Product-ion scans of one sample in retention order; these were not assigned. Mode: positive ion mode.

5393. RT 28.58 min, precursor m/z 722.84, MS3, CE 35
	620.892  26
	646.734  93
	656.913  100
	662.589  17
	668.574  26
	676.750  14
	694.959  21
	704.732  49
	710.596  45
	711.577  13

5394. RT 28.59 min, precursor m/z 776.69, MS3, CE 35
	698.675  53
	704.808  57
	710.627  23
	716.781  19
	723.087  28
	748.795  41
	752.706  26
	758.690  100
	760.691  39
	764.899  88

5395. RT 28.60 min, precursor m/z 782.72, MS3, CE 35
	669.000  11
	672.794  20
	704.676  10
	710.538  32
	736.470  9
	748.616  11
	764.745  100
	770.575  29
	771.311  12

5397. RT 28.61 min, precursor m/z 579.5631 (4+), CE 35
	685.110  34
	690.875  28
	691.520  30
	722.887  67
	728.776  89
	1954.141  31
	1970.016  100
	1980.303  49
	1985.494  53
	1996.008  67

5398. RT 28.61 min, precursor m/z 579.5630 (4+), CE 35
	685.147  39
	690.993  56
	718.615  22
	722.666  78
	728.748  100
	1945.076  29
	1974.680  37
	1990.140  25
	1992.860  44
	1999.854  21

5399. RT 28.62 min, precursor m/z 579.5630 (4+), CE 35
	685.076  38
	691.036  50
	716.759  16
	718.805  24
	722.493  32
	723.102  53
	728.901  100
	1942.776  20
	1980.922  17
	1989.822  25

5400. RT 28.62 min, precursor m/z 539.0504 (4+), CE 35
	478.113  9
	506.154  8
	604.069  8
	630.990  14
	637.061  48
	668.778  32
	674.799  100
	1931.013  7
	1943.422  15
	1991.943  10

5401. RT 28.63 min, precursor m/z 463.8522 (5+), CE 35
	539.375  100
	546.829  64
	658.158  64
	691.090  86
	1913.508  60
	1969.328  89
	1991.734  76
	1992.504  83
	1993.228  75
	1994.488  62

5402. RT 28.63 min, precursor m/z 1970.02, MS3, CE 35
	1870.702  51
	1921.047  48
	1921.940  41
	1929.664  91
	1932.229  83
	1934.656  85
	1937.211  36
	1941.461  37
	1949.981  76
	1959.621  100

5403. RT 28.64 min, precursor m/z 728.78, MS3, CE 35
	620.943  40
	624.940  20
	646.679  37
	656.857  97
	671.084  25
	674.630  22
	700.651  20
	710.983  51
	716.653  100
	717.344  20

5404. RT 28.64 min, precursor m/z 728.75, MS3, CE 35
	620.496  13
	646.706  13
	656.691  59
	668.510  12
	674.631  10
	698.947  12
	704.851  13
	710.660  26
	716.123  9
	716.789  100

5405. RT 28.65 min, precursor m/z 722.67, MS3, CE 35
	618.731  20
	646.717  72
	650.615  21
	656.567  100
	662.839  25
	679.164  20
	682.917  22
	694.607  25
	704.744  59
	710.534  63

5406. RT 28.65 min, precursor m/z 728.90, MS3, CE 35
	620.617  14
	646.548  15
	647.304  9
	656.675  41
	662.896  8
	668.758  7
	674.672  9
	700.708  7
	710.671  29
	716.886  100

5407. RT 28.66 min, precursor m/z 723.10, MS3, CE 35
	644.648  22
	646.895  40
	656.911  100
	660.680  16
	669.337  19
	695.212  21
	699.304  23
	704.700  66
	705.371  28
	710.801  54

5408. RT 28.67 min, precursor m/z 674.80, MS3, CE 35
	614.410  6
	620.869  24
	625.223  6
	634.751  12
	641.563  7
	646.629  27
	650.807  16
	656.770  86
	659.136  6
	662.815  100

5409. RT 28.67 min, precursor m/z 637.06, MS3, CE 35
	582.859  17
	583.465  8
	597.178  16
	604.193  21
	609.040  39
	612.802  28
	614.442  7
	619.220  87
	625.087  100
	627.890  8

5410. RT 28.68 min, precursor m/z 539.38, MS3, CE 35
	169.169  14
	332.093  11
	471.120  69
	480.469  20
	506.541  100
	507.779  17
	510.161  53
	521.524  11

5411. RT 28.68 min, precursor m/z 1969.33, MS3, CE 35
	1875.904  26
	1913.922  37
	1921.629  18
	1927.092  21
	1927.870  37
	1944.533  25
	1950.105  37
	1950.721  19
	1956.780  100
	1957.874  29

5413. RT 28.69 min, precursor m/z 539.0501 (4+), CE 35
	604.129  8
	631.096  7
	636.957  37
	637.614  10
	662.857  5
	668.782  24
	674.764  100
	1988.651  8
	1991.063  12
	1999.390  12

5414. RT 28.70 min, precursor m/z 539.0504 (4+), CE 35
	506.259  14
	631.063  15
	637.003  55
	668.706  19
	674.689  100
	1945.460  41
	1946.354  13
	1980.015  11
	1984.400  13
	1992.573  19

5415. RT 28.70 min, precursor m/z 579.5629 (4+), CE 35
	685.042  38
	691.007  62
	716.829  25
	722.698  82
	728.644  100
	1939.519  56
	1984.935  23
	1992.221  49
	1993.640  40
	1996.503  31

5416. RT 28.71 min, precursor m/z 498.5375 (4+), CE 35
	583.099  43
	620.733  100
	1896.790  11
	1913.490  11
	1934.706  15
	1963.056  14
	1966.116  23
	1978.500  40
	1980.285  13
	1989.824  16

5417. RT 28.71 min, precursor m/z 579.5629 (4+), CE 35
	542.394  16
	566.497  14
	685.188  25
	691.092  48
	718.737  18
	722.886  76
	728.850  100
	1959.310  18
	1979.020  22
	1980.682  39

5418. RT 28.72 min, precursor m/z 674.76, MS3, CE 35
	620.741  16
	624.998  19
	637.138  9
	642.730  18
	646.888  26
	653.757  10
	656.823  69
	659.767  9
	662.617  100
	663.312  28

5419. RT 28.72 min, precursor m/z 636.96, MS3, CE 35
	455.620  6
	582.888  16
	586.937  8
	596.901  6
	608.836  10
	613.009  18
	614.555  18
	619.185  41
	625.203  100
	627.508  16

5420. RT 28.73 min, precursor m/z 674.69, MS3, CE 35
	620.729  61
	631.014  18
	634.726  16
	637.040  20
	641.599  18
	646.738  38
	650.806  20
	656.780  100
	659.377  15
	662.801  88

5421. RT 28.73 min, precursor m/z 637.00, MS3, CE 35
	580.748  7
	582.883  21
	590.804  13
	597.092  11
	608.929  27
	612.974  8
	614.553  7
	619.031  70
	625.191  100
	627.545  6

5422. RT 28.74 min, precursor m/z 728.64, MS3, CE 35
	620.526  22
	646.625  31
	656.635  39
	666.331  16
	668.539  11
	678.559  18
	698.474  10
	704.796  37
	710.673  13
	716.733  100

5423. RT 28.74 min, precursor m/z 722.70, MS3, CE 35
	644.735  30
	646.589  72
	650.947  39
	656.455  66
	657.125  64
	682.491  25
	694.569  23
	701.305  41
	704.576  100
	710.880  45

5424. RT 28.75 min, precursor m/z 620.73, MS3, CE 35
	519.452  20
	549.820  13
	558.098  14
	564.106  19
	576.648  24
	582.950  94
	587.628  100
	605.155  40
	608.932  51
	611.454  65

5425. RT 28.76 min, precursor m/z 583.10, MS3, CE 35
	520.369  20
	526.211  35
	539.783  23
	544.193  33
	545.376  19
	545.988  20
	549.902  27
	571.242  100
	573.670  39
	576.865  23

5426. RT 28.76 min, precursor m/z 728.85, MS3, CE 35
	620.261  24
	641.218  9
	646.914  36
	656.640  53
	663.085  6
	668.714  7
	671.149  8
	674.791  8
	710.979  36
	716.714  100

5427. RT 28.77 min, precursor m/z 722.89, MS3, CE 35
	646.852  62
	651.281  31
	656.627  100
	662.683  15
	684.771  15
	699.041  16
	700.755  20
	704.864  44
	707.528  13
	710.975  51

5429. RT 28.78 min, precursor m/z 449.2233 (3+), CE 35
	365.242  12
	422.284  15
	428.319  79
	474.075  18
	491.470  16
	508.555  21
	517.431  19
	577.045  14
	582.157  74
	591.106  100

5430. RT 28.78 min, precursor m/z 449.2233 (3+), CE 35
	365.373  18
	427.973  45
	428.580  50
	474.088  30
	491.524  20
	508.415  20
	517.634  26
	582.154  100
	583.038  17
	591.075  98

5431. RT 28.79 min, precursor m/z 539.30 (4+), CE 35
	631.068  7
	637.182  48
	668.911  23
	674.780  100
	1888.405  9
	1939.494  20
	1973.925  23
	1989.086  28
	1994.090  20
	1996.515  46

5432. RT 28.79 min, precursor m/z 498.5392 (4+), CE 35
	437.394  11
	465.729  10
	583.122  51
	620.941  100
	1904.799  32
	1940.612  28
	1964.211  9
	1964.969  61
	1972.816  63
	1990.159  20

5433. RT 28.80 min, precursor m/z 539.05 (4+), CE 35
	477.919  7
	506.094  9
	603.860  12
	631.029  8
	636.955  58
	668.721  23
	674.699  100
	1904.945  10
	1935.482  10
	1978.054  13

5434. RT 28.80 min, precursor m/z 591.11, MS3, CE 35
	474.107  6
	533.645  6
	534.876  4
	560.530  8
	568.259  7
	573.490  4
	576.947  16
	577.566  9
	582.118  100
	583.037  5

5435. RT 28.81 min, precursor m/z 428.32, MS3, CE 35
	234.900  36
	286.222  62
	286.983  23
	300.224  26
	342.401  100
	345.573  23
	348.780  33
	385.138  24
	410.966  23
	422.215  27

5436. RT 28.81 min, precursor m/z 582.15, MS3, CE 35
	235.227  19
	417.536  29
	460.186  14
	473.997  60
	508.319  24
	525.800  17
	526.482  28
	564.378  21
	568.072  100
	572.941  21

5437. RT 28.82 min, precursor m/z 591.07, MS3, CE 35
	235.080  6
	417.364  9
	425.458  5
	474.585  8
	508.924  5
	542.728  10
	576.664  17
	577.370  39
	581.930  100
	582.638  34

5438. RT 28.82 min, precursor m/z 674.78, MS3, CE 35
	579.101  7
	620.810  31
	625.141  10
	634.564  23
	635.255  12
	637.295  12
	638.619  11
	650.538  11
	656.796  65
	662.749  100

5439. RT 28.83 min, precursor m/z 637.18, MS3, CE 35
	520.009  21
	556.536  22
	567.874  22
	574.045  32
	596.819  21
	607.958  23
	609.564  23
	619.321  71
	621.423  24
	624.980  100

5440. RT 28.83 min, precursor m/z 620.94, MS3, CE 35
	519.288  31
	563.956  100
	573.228  17
	577.385  35
	582.733  67
	587.618  77
	605.357  58
	606.498  19
	609.181  48
	611.337  91

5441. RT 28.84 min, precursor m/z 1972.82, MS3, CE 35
	1840.522  35
	1850.847  45
	1894.977  23
	1899.760  49
	1921.508  44
	1935.301  41
	1943.897  43
	1944.923  36
	1951.527  100
	1967.550  24

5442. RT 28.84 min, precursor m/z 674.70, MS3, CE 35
	616.681  19
	620.613  35
	625.161  14
	629.119  11
	646.747  46
	648.516  16
	656.706  100
	662.701  59
	663.346  25
	665.067  14

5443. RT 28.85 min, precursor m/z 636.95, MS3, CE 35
	562.346  7
	583.576  5
	585.106  12
	591.053  9
	599.646  22
	609.101  28
	613.482  6
	619.091  100
	624.961  41
	627.724  8

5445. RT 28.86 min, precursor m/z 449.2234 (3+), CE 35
	428.149  77
	473.876  20
	482.538  17
	491.467  22
	508.371  32
	517.576  34
	577.154  17
	582.115  100
	590.947  80
	591.599  39

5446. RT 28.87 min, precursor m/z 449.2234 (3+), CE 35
	300.394  15
	417.506  12
	428.252  73
	437.517  14
	473.962  26
	491.327  14
	508.543  26
	517.382  13
	582.156  87
	591.157  100

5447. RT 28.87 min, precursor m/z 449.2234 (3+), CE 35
	428.240  83
	437.526  12
	474.095  21
	491.564  15
	517.563  16
	577.226  11
	582.162  65
	583.015  13
	591.086  100
	592.078  13

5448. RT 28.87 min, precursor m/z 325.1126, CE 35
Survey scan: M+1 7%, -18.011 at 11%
	162.858  5
	212.173  6
	217.045  3
	268.133  100
	269.187  59
	271.073  5
	288.797  25
	307.099  17

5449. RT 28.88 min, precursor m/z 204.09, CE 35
	95.967  12
	113.883  50
	125.930  40
	138.003  21
	143.957  52
	144.941  9
	150.003  8
	156.043  19
	168.012  100
	186.099  48

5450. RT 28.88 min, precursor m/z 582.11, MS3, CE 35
	465.016  10
	473.822  36
	482.406  18
	508.639  23
	525.527  32
	560.124  21
	564.494  10
	565.208  16
	568.126  100
	573.216  18

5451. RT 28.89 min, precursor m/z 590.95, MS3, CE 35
	234.947  5
	473.875  8
	522.687  6
	534.276  5
	559.661  6
	560.406  5
	573.337  5
	577.132  42
	581.893  100
	582.574  45

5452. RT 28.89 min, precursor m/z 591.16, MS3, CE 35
	459.850  5
	482.490  4
	508.404  5
	547.479  3
	560.589  5
	567.780  3
	573.505  4
	577.084  27
	582.101  100
	583.043  3

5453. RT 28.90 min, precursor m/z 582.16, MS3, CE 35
	417.293  32
	459.991  22
	473.803  43
	474.415  43
	525.588  79
	559.923  28
	564.372  37
	567.889  100
	568.546  53
	573.257  25

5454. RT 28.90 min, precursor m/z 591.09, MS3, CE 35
	460.081  5
	474.177  4
	560.502  4
	568.173  4
	569.453  5
	576.898  20
	577.507  11
	578.184  4
	582.146  100
	582.923  5

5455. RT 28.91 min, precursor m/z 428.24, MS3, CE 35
	235.103  19
	249.089  17
	286.400  74
	291.473  15
	293.970  14
	300.218  24
	336.126  20
	342.498  100
	394.388  24
	422.084  17

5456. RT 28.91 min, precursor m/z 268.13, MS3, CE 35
	212.033  100
	219.618  12
	252.197  13
	252.888  15

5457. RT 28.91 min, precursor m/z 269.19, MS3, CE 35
	197.169  2
	212.108  34
	213.104  100
	241.273  4
	253.145  15

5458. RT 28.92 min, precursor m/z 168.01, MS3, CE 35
	96.851  11
	98.927  10
	109.047  15
	110.005  91
	125.979  100
	127.109  18
	137.844  10
	139.263  14
	139.972  11
	149.946  83

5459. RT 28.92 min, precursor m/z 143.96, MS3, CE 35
	100.010  5
	125.902  100

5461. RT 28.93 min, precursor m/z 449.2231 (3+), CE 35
	422.255  14
	428.251  82
	474.007  23
	491.483  20
	508.533  26
	517.574  20
	581.965  61
	582.588  36
	591.112  100
	599.609  13

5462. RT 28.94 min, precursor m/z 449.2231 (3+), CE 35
	365.378  14
	428.226  81
	474.030  24
	491.493  29
	508.585  24
	517.576  22
	577.505  11
	582.107  81
	591.102  100
	591.973  12

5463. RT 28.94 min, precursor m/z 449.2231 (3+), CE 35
	428.247  82
	443.383  18
	474.057  23
	491.534  22
	508.596  22
	517.512  18
	582.179  73
	583.100  15
	591.148  100
	592.138  12

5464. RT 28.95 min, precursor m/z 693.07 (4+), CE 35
	677.353  29
	684.254  47
	863.132  31
	868.787  51
	869.440  30
	1898.153  34
	1913.082  34
	1938.246  100
	1951.297  27
	1953.975  52

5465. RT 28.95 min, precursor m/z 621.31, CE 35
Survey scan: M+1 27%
	356.202  11
	398.365  12
	417.453  49
	459.415  100
	508.391  21
	526.009  13
	568.370  24
	585.382  93
	603.483  39
	610.150  14

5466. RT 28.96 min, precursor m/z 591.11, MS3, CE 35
	473.702  4
	482.372  3
	500.471  3
	508.366  3
	517.712  2
	522.157  3
	560.444  4
	577.183  23
	582.075  100
	583.016  2

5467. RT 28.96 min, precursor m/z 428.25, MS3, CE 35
	278.233  15
	286.249  58
	298.762  14
	300.154  19
	300.795  17
	339.320  17
	342.259  100
	365.213  47
	416.222  17
	418.032  19

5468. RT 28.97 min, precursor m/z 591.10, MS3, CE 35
	235.141  5
	473.691  7
	522.788  4
	542.041  4
	559.972  3
	568.084  4
	572.791  3
	577.078  36
	582.077  100
	583.083  4

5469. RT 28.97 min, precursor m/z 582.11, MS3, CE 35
	235.144  26
	417.409  18
	474.014  84
	508.564  27
	525.531  67
	559.870  40
	564.341  34
	568.011  100
	573.158  24
	573.925  19

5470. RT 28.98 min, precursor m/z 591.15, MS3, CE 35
	235.063  4
	474.038  8
	514.359  3
	517.816  5
	548.296  3
	567.970  7
	572.987  4
	577.087  15
	578.044  6
	582.114  100

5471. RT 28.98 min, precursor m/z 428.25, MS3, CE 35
	235.351  11
	286.368  49
	300.188  58
	342.254  100
	342.955  46
	365.244  23
	388.386  12
	416.750  13
	417.517  17
	418.817  10

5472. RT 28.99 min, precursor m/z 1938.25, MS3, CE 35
	1732.250  15
	1846.668  24
	1856.156  27
	1889.840  100
	1899.237  9
	1905.669  55
	1907.804  14
	1932.536  15
	1934.686  19
	1936.244  50

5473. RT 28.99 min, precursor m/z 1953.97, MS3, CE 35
	1789.859  18
	1869.440  12
	1893.504  49
	1906.938  44
	1911.334  25
	1923.305  11
	1926.200  11
	1932.479  25
	1937.099  17
	1940.806  100

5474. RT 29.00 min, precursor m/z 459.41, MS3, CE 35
	206.881  8
	224.861  6
	267.225  8
	269.951  8
	328.345  8
	346.246  37
	356.239  17
	398.193  12
	424.270  23
	441.335  100

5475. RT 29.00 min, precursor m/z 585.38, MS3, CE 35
	197.437  10
	225.063  32
	267.188  12
	338.364  51
	356.237  89
	398.315  62
	472.640  35
	550.379  11
	567.401  100
	568.600  26

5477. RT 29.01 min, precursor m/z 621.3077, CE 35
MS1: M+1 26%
	356.164  18
	417.342  45
	459.432  95
	490.338  17
	508.450  34
	559.382  27
	568.370  28
	585.441  100
	603.447  39
	607.364  25

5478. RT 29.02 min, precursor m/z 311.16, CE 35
	254.132  56
	284.149  39
	293.017  100
	302.096  28

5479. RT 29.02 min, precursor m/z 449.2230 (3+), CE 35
	300.314  15
	428.231  87
	474.004  22
	491.502  20
	508.367  17
	517.539  27
	577.149  15
	582.144  77
	583.142  14
	591.102  100

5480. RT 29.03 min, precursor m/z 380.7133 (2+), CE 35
	303.122  6
	334.649  5
	354.018  4
	363.090  100
	371.727  81
	431.459  4
	518.494  8
	613.377  17
	614.493  5
	668.388  93

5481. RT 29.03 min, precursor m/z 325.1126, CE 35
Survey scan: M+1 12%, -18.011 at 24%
	268.133  100
	269.286  30
	289.023  6
	307.047  3

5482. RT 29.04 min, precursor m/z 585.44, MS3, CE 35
	197.137  17
	224.995  16
	239.082  11
	266.909  9
	338.275  35
	356.232  100
	398.380  55
	454.313  17
	489.752  24
	567.477  81

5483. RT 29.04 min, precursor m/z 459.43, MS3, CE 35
	225.098  8
	311.354  7
	328.406  14
	346.216  29
	356.298  42
	398.157  14
	398.760  7
	424.336  43
	431.117  5
	441.269  100

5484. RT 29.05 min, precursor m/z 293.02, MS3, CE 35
	205.141  3
	246.996  2
	251.352  3
	254.194  100
	265.006  11
	275.032  6
	284.183  77

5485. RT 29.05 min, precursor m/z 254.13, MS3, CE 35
	85.935  26
	132.549  52
	188.572  33
	197.550  68
	198.174  100
	213.030  12
	222.333  16
	231.174  59
	240.091  22
	245.209  54

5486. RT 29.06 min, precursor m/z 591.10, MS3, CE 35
	474.017  4
	508.655  8
	523.029  3
	526.488  4
	532.444  6
	535.191  7
	543.475  4
	577.149  35
	582.076  100
	582.999  3

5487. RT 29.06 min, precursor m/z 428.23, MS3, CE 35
	207.352  9
	286.471  41
	300.307  43
	342.203  100
	342.969  25
	365.345  17
	378.645  15
	385.315  18
	394.343  12
	417.042  15

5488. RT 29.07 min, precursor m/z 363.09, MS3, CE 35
	132.148  12
	225.109  12
	294.605  13
	320.764  30
	325.732  7
	334.674  47
	335.365  7
	340.353  15
	349.227  83
	354.207  100

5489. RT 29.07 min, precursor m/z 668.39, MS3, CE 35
	216.153  7
	357.365  8
	409.297  14
	444.343  20
	450.541  10
	537.521  30
	555.285  24
	640.235  21
	640.893  13
	650.478  100

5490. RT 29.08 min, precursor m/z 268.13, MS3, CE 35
	212.070  100
	252.246  9

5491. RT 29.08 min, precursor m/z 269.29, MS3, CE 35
	212.132  38
	213.126  100
	253.249  6

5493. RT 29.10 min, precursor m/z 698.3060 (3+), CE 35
	686.701  88
	815.196  100
	816.055  18
	914.240  26
	955.753  26
	964.798  54
	1914.832  18
	1939.934  32
	1983.260  66
	1985.697  34

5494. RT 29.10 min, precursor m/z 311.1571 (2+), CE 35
	248.248  4
	254.168  56
	284.111  47
	293.108  100
	302.097  40

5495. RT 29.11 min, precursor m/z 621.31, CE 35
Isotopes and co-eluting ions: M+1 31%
	417.425  62
	459.428  88
	508.294  37
	568.507  26
	585.402  100
	587.343  23
	600.169  34
	603.553  29
	607.380  42
	611.637  31

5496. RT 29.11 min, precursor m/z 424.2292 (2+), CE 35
	173.097  13
	200.940  20
	406.213  5
	406.869  4
	415.382  62
	515.135  4
	524.906  3
	647.468  100
	648.418  11
	715.486  7

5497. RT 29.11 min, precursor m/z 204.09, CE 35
	95.930  11
	113.994  56
	125.969  42
	126.944  11
	137.972  23
	144.015  72
	149.999  14
	156.021  24
	167.910  100
	185.985  61

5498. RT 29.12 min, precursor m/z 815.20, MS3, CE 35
	369.409  28
	613.798  38
	622.531  36
	631.518  44
	686.203  62
	715.527  35
	735.663  71
	742.693  58
	797.692  100
	805.765  47

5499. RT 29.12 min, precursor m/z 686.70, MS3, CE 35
	333.015  21
	411.339  11
	429.691  15
	600.420  19
	619.847  18
	622.615  17
	625.572  35
	650.509  14
	665.717  100
	675.214  47

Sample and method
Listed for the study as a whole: food metagenome, blank sample
Mass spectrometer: LTQ-FT (Thermo Fisher Scientific)
This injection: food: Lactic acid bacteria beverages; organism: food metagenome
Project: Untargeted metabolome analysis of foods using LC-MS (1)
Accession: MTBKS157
